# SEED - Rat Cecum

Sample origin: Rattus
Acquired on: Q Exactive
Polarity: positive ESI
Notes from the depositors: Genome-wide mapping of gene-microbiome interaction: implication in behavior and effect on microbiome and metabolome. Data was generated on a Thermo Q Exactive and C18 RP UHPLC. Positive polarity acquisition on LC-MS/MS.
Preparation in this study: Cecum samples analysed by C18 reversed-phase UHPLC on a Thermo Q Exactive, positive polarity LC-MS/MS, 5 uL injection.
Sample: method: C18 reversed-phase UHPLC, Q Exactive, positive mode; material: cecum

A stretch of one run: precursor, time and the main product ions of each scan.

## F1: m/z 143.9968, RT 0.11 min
84.9598	100
120.0236	25
122.0192	22
102.9703	17
97.0076	7
120.9808	6
102.9482	4

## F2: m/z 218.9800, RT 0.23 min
218.9837	100
190.9886	19
200.9729	17
84.9598	6
162.9938	3
201.9740	3
134.9987	3
191.9894	3
172.9782	2
84.0809	1
153.0089	1
102.9702	1
182.9624	1
159.0510	1
190.9526	1
72.0809	1

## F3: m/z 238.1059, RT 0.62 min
238.1052	100
58.0657	5
192.0669	4
138.0548	4
55.0546	3
132.0812	3
152.9381	3
101.0596	3
101.1072	2
112.0279	2
84.0810	2
231.2224	2
211.0295	2
147.1680	2
83.9133	2

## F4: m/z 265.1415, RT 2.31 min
265.1395	100
205.0966	16
167.2104	13
138.7443	12
128.2512	12
106.3969	12
123.5241	11
148.2534	11
52.7067	9

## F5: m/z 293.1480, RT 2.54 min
293.1461	100
234.0537	7
236.9261	7
89.9622	6

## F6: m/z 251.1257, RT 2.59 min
251.1253	100
150.1280	5
232.9289	4
101.0596	4
152.9324	3
210.2700	2
61.0096	2
212.9026	2
60.9028	2
55.0132	2

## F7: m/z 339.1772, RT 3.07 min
339.1783	100
148.1006	5
72.0810	4

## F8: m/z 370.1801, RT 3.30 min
370.1796	100
153.0735	10
112.0758	8

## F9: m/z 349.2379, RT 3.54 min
349.2399	100
81.0700	12
313.2168	11
147.1166	11
95.0857	10
159.1159	8
295.2061	7
119.0855	7
93.0702	7
135.1170	7
131.0858	7
107.0858	6
335.7870	6
345.6508	6
264.1346	6
117.0703	6
133.1010	5
105.0024	5
61.0906	5
61.9544	4
53.9100	4

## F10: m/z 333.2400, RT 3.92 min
333.2429	100
147.1168	7
133.1017	7
297.2220	7
81.0699	6
145.1011	6
159.1167	5
218.1171	4
255.1766	4
110.8729	4
85.9558	4
107.0853	4
105.0697	4

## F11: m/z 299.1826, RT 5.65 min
299.1822	100
253.1767	14
237.7792	3
96.9048	3
254.2947	3

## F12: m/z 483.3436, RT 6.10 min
483.3436	100
197.8884	2
80.9987	2
55.9484	2

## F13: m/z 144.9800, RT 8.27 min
121.9661	100
62.9294	22
103.9555	13
144.9817	4

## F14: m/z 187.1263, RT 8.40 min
187.1228	100
88.0216	54
122.9642	23
145.9804	12
83.0854	6

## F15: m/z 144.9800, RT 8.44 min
121.9660	100
62.9294	19
103.9554	14
144.9821	3

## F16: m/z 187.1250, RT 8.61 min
187.1229	100
88.0216	37
122.9645	37
145.9805	7
154.9549	5

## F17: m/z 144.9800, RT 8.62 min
121.9661	100
62.9294	18
103.9556	11
144.9819	4

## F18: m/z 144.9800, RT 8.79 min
121.9661	100
62.9294	18
103.9555	13
144.9820	5

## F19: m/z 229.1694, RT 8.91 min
229.1698	100
228.2330	15
228.1756	7
229.1463	6

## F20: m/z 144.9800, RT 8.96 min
121.9660	100
62.9294	20
103.9555	12
120.9646	5
144.9820	4

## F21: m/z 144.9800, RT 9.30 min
121.9661	100
62.9294	19
103.9554	13
144.9820	5

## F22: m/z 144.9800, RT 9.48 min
121.9661	100
62.9295	18
103.9556	14
144.9818	5
120.9648	3

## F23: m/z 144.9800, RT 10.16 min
121.9661	100
62.9295	16
103.9557	12

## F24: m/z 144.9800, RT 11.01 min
121.9660	100
62.9295	18
103.9557	11
120.9648	4

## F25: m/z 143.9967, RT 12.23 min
84.9598	100
122.0192	72
121.9661	61
120.0236	45
102.9702	19
97.0076	14
62.9294	10
120.9651	7
120.9805	6
103.9554	6
102.0131	5
60.9581	3

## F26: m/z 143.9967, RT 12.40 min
84.9598	100
122.0192	43
120.0236	27
102.9702	15
121.9663	13
97.0078	9
102.9481	5
83.9300	5
120.9810	4
102.0133	3
